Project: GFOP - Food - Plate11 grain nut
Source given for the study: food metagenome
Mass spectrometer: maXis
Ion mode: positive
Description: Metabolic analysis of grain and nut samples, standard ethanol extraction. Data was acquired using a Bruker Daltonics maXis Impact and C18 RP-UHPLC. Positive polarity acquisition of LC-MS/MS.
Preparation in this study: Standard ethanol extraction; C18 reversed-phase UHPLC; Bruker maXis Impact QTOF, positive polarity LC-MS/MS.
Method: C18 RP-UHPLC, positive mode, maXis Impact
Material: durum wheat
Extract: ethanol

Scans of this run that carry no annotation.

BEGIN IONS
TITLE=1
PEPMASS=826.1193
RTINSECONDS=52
146.060 12
188.071 262
189.072 31
203.055 15
205.096 165
206.100 16
622.028 999
623.030 142
624.035 26
END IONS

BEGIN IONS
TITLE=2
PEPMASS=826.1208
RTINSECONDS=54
188.070 268
189.073 44
203.053 14
205.096 161
206.099 23
622.028 999
623.032 140
624.035 36
END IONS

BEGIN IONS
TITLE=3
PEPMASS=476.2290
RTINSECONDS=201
145.027 41
177.053 130
221.081 999
222.086 140
417.154 60
418.159 29
476.225 23
END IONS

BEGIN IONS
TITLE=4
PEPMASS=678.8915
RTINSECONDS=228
226.118 228
239.152 121
243.108 167
339.204 115
340.160 999
341.163 311
467.263 181
523.374 223
551.371 470
552.370 114
END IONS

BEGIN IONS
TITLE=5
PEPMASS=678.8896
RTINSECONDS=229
226.118 223
239.152 92
243.107 247
323.134 137
339.206 96
340.162 999
341.163 129
467.259 98
523.372 119
551.367 420
END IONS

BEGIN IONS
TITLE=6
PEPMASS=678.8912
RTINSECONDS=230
226.084 97
226.118 238
243.109 265
323.135 159
339.207 94
340.162 999
341.164 155
523.371 160
551.367 430
552.369 148
END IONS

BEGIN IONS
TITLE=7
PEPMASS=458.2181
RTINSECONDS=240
161.059 51
290.093 83
309.112 76
369.133 277
370.138 54
381.134 999
382.137 356
399.144 421
400.148 118
458.212 61
END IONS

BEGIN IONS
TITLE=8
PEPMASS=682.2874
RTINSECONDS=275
147.045 51
179.069 116
207.066 348
221.080 999
222.083 142
622.033 131
623.213 210
682.287 188
END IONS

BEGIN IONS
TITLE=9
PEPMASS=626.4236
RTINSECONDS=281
115.087 81
216.133 112
227.175 80
298.213 122
513.342 76
541.008 108
608.418 99
623.031 999
624.033 291
626.423 564
END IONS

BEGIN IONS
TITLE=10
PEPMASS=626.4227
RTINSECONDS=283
216.132 55
227.173 45
298.214 42
513.344 44
541.010 116
608.409 36
622.029 42
623.031 999
624.033 296
626.423 162
END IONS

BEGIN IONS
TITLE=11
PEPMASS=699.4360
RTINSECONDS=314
247.083 22
269.107 25
287.115 24
351.184 32
369.195 666
370.198 135
387.205 999
388.208 182
389.211 27
699.435 157
END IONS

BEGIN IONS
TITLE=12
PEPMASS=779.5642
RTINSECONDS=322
401.277 999
402.281 229
403.284 32
405.305 104
406.307 26
END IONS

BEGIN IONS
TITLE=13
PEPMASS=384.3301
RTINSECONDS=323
72.082 109
95.087 51
107.086 46
133.101 74
330.279 59
348.290 999
349.292 321
350.296 44
365.316 398
366.319 151
END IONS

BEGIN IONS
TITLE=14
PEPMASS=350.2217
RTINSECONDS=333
81.071 115
109.101 274
155.108 286
173.116 250
211.067 171
229.074 404
247.085 999
258.081 87
276.093 226
333.172 110
END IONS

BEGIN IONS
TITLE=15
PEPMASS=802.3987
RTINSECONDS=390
104.107 382
184.073 326
337.273 303
481.232 999
482.236 206
518.322 466
540.306 798
541.309 305
556.301 419
557.304 185
END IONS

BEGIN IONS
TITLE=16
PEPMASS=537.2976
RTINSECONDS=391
104.107 570
146.982 152
184.073 97
335.191 130
335.257 138
471.182 162
481.233 999
482.235 135
500.312 157
537.299 87
END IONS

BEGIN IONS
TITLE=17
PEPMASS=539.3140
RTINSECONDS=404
86.098 73
104.107 121
146.981 999
184.073 68
240.100 139
337.274 854
338.276 128
483.247 639
484.250 90
539.313 108
END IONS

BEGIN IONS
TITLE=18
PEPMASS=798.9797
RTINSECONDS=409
104.107 999
184.073 119
483.248 124
502.329 181
520.342 134
539.314 611
539.814 363
540.317 135
542.322 168
798.980 429
END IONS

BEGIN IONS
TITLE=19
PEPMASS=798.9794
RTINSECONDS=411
104.107 999
184.073 167
483.246 315
502.329 178
509.777 132
520.340 151
539.313 569
539.815 339
542.322 428
798.980 294
END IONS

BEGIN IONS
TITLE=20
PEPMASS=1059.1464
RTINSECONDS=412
104.108 198
483.247 293
484.248 53
485.250 24
520.335 32
539.311 22
542.322 999
543.324 245
544.326 49
798.985 24
END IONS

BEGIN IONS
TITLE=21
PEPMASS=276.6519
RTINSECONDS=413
104.107 402
124.999 466
131.000 443
154.942 466
172.953 431
180.958 330
184.074 999
198.969 431
216.977 367
240.098 423
END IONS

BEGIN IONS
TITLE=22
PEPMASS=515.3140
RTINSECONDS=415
86.096 33
104.107 213
124.999 62
146.981 255
184.073 999
240.102 38
313.273 242
314.277 41
459.247 129
502.328 46
END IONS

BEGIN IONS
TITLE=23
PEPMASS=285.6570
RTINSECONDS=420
104.107 390
131.002 180
136.932 189
149.011 158
154.940 179
180.957 198
184.074 999
198.968 225
216.979 232
228.977 222
END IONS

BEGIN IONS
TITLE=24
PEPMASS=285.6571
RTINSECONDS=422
104.107 353
112.991 235
136.930 228
149.012 390
154.943 233
172.952 290
180.958 250
184.074 999
216.977 509
228.978 313
END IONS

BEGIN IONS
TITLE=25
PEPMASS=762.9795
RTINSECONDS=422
104.107 999
184.074 133
459.247 340
478.331 213
485.775 158
496.337 156
515.314 572
515.814 281
518.322 358
762.977 319
END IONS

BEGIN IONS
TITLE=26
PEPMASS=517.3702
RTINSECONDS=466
104.106 39
184.073 247
185.077 15
317.179 15
335.194 21
337.277 15
517.372 999
END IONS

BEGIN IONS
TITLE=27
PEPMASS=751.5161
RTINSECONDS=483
247.206 47
751.515 999
END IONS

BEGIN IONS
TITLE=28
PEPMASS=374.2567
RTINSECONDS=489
95.087 92
131.001 186
149.012 238
167.022 146
197.120 76
206.123 82
319.194 171
337.206 999
338.210 181
355.216 163
END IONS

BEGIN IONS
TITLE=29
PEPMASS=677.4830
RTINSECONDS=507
184.072 158
677.481 999
END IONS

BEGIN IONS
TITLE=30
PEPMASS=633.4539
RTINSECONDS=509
304.262 45
353.260 61
633.453 999
END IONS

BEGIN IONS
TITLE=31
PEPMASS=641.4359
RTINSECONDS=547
171.016 50
641.434 999
END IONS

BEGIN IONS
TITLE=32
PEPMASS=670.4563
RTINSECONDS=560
575.510 41
622.031 51
667.400 124
670.453 999
END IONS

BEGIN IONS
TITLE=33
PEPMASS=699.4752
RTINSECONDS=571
575.506 112
576.507 43
699.476 999
END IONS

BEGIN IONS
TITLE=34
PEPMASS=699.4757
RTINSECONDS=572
183.042 42
389.257 37
575.501 120
576.505 74
598.486 41
599.499 47
699.475 999
END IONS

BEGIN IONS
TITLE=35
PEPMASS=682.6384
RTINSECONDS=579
100.112 100
280.261 130
364.358 218
381.384 999
382.388 187
645.631 979
646.630 483
647.634 117
663.634 121
664.622 174
END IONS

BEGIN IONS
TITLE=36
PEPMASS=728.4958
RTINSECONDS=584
117.091 32
184.073 631
186.128 34
575.506 28
600.507 31
601.510 31
603.536 92
604.540 54
728.496 999
END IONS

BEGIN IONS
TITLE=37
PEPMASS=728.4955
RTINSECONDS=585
184.072 434
185.075 35
337.101 96
599.491 28
603.539 102
604.550 33
605.532 26
728.497 999
END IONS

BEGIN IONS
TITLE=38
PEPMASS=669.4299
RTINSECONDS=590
263.237 38
312.301 44
547.469 59
573.486 105
575.516 51
646.422 70
646.925 67
647.423 44
667.401 137
669.427 999
END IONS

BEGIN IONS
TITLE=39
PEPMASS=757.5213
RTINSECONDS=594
184.073 999
185.075 57
457.231 38
505.334 17
573.488 21
575.501 32
601.527 21
629.546 19
755.459 41
757.516 746
END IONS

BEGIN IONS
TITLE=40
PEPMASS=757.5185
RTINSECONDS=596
117.089 27
184.073 999
185.072 36
457.236 24
575.495 21
599.508 25
601.512 25
631.573 26
755.445 46
757.520 873
END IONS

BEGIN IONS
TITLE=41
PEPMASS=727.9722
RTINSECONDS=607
124.999 18
146.982 13
184.073 999
185.079 15
727.969 103
END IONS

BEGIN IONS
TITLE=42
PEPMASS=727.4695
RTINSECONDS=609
86.097 10
124.999 25
146.981 16
184.073 999
185.079 14
545.459 12
599.501 11
669.451 15
727.471 214
END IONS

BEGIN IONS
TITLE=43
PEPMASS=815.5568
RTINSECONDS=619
117.093 22
157.116 14
184.073 96
186.124 35
337.103 68
338.113 17
371.237 16
591.494 19
621.406 20
815.560 999
END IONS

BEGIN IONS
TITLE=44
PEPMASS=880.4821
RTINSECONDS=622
184.072 42
283.020 46
303.985 69
305.979 999
306.982 152
307.984 58
502.332 27
575.511 44
576.508 39
880.475 501
END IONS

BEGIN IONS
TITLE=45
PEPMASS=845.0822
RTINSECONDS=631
117.092 39
184.075 78
575.509 43
621.430 25
679.456 24
737.498 24
780.549 73
843.505 85
843.572 107
845.083 999
END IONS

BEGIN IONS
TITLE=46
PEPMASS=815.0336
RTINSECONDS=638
184.074 60
475.286 38
502.327 49
503.334 24
504.342 42
577.524 27
601.521 31
649.415 25
791.529 31
815.034 999
END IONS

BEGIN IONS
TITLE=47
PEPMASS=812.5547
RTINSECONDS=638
87.045 420
184.072 999
200.120 472
475.287 487
502.332 482
504.343 435
533.328 727
549.485 463
591.372 525
792.032 482
END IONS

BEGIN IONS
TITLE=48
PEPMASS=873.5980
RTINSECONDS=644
175.129 20
184.073 56
186.122 23
447.291 20
504.349 18
505.330 28
563.375 18
795.550 18
806.571 32
873.602 999
END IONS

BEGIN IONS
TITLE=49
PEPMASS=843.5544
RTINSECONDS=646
87.045 31
184.073 28
417.246 20
475.287 26
533.330 29
591.370 33
649.423 18
707.457 32
841.567 17
843.554 999
END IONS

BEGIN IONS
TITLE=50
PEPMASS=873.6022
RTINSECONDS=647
117.091 14
157.103 14
175.134 16
184.072 23
504.344 23
505.336 25
563.373 22
679.463 26
806.565 25
873.601 999
END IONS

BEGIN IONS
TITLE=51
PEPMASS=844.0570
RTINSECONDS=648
87.045 17
184.073 24
200.117 20
417.244 29
475.291 40
533.322 27
591.378 32
649.402 31
707.451 28
844.059 999
END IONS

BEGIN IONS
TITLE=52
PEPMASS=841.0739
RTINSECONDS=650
87.044 600
157.124 492
184.074 979
200.122 566
533.330 773
577.520 561
591.367 556
707.451 999
780.554 650
821.549 517
END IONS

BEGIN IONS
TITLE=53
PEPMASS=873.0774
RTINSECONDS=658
184.072 30
417.246 19
475.272 24
533.329 36
591.367 32
649.426 27
765.490 19
806.577 17
870.596 22
873.077 999
END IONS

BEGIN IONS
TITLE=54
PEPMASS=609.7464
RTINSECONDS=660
607.525 79
609.745 999
END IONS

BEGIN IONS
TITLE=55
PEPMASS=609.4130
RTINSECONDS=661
310.315 65
438.289 37
563.372 48
607.526 49
609.414 999
END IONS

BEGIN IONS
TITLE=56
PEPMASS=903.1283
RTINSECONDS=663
117.092 28
268.006 30
303.989 31
305.981 290
306.977 40
389.258 37
563.379 37
601.533 35
901.598 464
903.121 999
END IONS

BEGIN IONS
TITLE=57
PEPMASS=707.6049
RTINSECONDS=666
184.073 80
705.483 45
705.587 62
707.606 999
END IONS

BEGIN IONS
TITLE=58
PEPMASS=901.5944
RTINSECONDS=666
87.046 27
305.981 93
417.248 25
475.288 43
533.331 29
591.376 22
601.521 24
707.452 31
899.119 32
901.596 999
END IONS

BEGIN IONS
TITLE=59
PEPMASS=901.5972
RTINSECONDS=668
87.044 26
200.121 23
305.983 61
417.242 20
475.298 28
649.414 32
707.455 20
765.495 29
899.614 22
901.598 999
END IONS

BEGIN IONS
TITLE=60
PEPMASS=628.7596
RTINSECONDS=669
409.259 44
457.195 57
625.318 43
628.759 999
END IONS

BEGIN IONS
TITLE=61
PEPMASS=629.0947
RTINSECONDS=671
585.539 46
629.093 999
END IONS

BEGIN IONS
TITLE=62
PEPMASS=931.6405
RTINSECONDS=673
175.134 20
273.187 21
389.249 18
447.285 21
563.379 20
737.513 29
931.643 999
END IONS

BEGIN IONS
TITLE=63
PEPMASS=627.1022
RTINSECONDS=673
447.301 113
505.330 82
542.006 74
560.026 102
623.027 84
623.372 95
624.035 999
624.380 251
625.028 91
625.310 99
END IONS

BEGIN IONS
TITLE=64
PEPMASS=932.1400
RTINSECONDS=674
117.094 17
157.101 20
563.379 18
930.619 274
932.146 999
END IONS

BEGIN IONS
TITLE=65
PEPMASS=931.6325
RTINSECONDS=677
157.121 20
175.130 26
184.072 25
417.247 30
475.294 27
592.370 20
649.419 39
737.511 25
929.144 27
931.634 999
END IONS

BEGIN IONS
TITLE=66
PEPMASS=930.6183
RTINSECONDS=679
87.044 20
184.080 19
591.375 30
649.415 29
708.462 19
765.496 23
823.542 33
907.618 21
928.646 21
930.618 999
END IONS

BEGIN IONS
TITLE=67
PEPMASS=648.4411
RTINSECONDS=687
117.091 16
337.102 22
389.244 17
438.283 23
447.302 30
496.829 20
505.336 22
525.352 19
632.086 20
648.439 999
END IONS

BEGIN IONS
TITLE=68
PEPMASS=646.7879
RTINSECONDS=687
389.250 787
409.267 486
438.285 999
447.296 558
467.295 458
629.075 430
632.086 815
632.424 502
END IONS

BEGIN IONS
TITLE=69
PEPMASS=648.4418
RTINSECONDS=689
337.102 22
380.246 18
380.749 11
389.247 19
447.290 11
496.333 11
505.341 13
621.417 12
632.080 11
648.441 999
END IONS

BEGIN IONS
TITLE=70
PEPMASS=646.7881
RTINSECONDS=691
115.966 557
313.198 494
409.263 511
438.281 574
447.293 999
467.311 879
496.338 632
621.419 580
632.751 454
643.776 494
END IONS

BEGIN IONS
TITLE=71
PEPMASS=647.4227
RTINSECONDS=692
337.104 53
389.250 74
447.299 51
505.338 51
632.418 99
647.421 999
END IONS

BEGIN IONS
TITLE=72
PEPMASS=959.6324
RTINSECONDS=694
87.043 32
957.664 84
959.639 999
END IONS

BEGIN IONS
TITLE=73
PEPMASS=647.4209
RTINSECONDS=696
647.419 976
647.759 999
END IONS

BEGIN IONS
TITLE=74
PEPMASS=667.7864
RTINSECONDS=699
666.774 410
667.106 376
667.322 56
667.453 999
667.662 56
667.788 821
668.122 584
END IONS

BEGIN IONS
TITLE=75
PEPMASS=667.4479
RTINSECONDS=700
651.438 24
652.113 26
667.452 999
END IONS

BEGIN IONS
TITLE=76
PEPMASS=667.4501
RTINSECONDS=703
117.092 12
409.261 16
438.287 20
447.289 14
467.308 26
651.436 13
651.772 42
652.104 21
665.521 25
667.451 999
END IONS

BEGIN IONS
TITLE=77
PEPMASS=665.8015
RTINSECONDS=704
380.244 999
409.259 660
467.309 934
496.823 654
591.371 559
621.418 815
651.438 494
651.769 833
652.109 589
663.512 583
END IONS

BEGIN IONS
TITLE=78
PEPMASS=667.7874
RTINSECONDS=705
371.237 11
389.253 18
409.264 16
438.283 13
447.291 12
621.418 13
651.441 19
651.765 17
652.101 11
667.786 999
END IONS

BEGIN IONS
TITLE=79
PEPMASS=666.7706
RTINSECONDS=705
117.093 46
380.252 57
409.270 43
438.290 81
447.295 48
563.376 50
651.443 65
651.768 61
652.098 47
666.767 999
END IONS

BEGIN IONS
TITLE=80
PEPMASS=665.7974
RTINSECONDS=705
351.221 491
380.241 631
389.249 491
409.268 631
417.241 771
505.331 625
646.421 514
651.779 999
662.785 795
663.469 707
END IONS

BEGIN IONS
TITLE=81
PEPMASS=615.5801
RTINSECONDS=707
337.101 20
615.579 999
END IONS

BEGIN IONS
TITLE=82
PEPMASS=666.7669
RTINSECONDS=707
389.242 74
438.287 119
467.304 75
505.336 84
651.436 79
651.768 68
663.785 95
666.769 999
END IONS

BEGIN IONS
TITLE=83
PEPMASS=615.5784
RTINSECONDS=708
612.383 18
615.580 999
END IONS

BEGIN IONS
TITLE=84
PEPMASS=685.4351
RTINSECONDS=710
685.436 999
END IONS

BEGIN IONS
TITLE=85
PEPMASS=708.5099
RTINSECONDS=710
495.264 687
496.270 126
551.328 835
552.333 370
607.391 841
608.395 371
663.453 999
664.460 385
665.460 100
705.798 75
END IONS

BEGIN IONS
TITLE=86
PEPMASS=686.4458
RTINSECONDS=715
117.097 27
670.783 27
671.120 48
686.449 999
END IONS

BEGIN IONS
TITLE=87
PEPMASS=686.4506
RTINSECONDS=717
371.243 28
559.517 52
649.411 26
670.781 53
671.116 41
671.454 40
686.450 999
END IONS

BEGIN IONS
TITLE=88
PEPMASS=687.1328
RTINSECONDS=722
447.290 21
453.294 14
467.307 14
475.289 13
670.782 25
671.112 16
671.788 16
685.376 26
685.442 122
687.135 999
END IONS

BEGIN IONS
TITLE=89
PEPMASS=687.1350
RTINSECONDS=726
380.239 11
380.741 11
389.251 11
621.417 12
685.433 167
687.135 999
END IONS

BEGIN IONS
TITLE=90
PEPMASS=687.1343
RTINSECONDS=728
342.217 17
409.266 24
467.307 16
496.329 25
525.350 19
616.505 14
684.453 14
685.436 128
687.134 999
END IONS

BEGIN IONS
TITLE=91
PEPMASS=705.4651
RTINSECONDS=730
686.796 89
687.145 81
690.137 59
690.459 51
705.463 999
END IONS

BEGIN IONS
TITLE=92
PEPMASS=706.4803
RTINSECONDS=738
690.454 43
690.801 29
706.481 999
END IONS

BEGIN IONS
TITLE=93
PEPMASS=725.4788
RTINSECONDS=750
148.995 316
575.506 86
597.487 128
624.505 77
685.442 221
686.453 98
706.150 100
722.465 112
723.490 274
725.480 999
END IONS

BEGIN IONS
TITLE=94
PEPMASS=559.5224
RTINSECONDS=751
515.324 55
559.517 999
END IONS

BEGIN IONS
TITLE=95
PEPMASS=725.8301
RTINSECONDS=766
148.997 90
438.289 54
575.503 45
597.483 44
598.485 30
685.431 96
686.433 33
723.489 154
723.592 31
725.832 999
END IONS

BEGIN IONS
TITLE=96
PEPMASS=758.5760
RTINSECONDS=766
184.073 999
185.079 106
690.642 326
691.640 131
733.991 38
755.462 460
756.453 245
756.491 270
756.997 287
758.567 97
END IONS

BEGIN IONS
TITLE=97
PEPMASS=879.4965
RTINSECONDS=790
283.018 335
286.989 716
287.993 58
305.001 107
461.203 24
599.499 27
601.518 145
602.523 54
623.258 22
879.497 999
END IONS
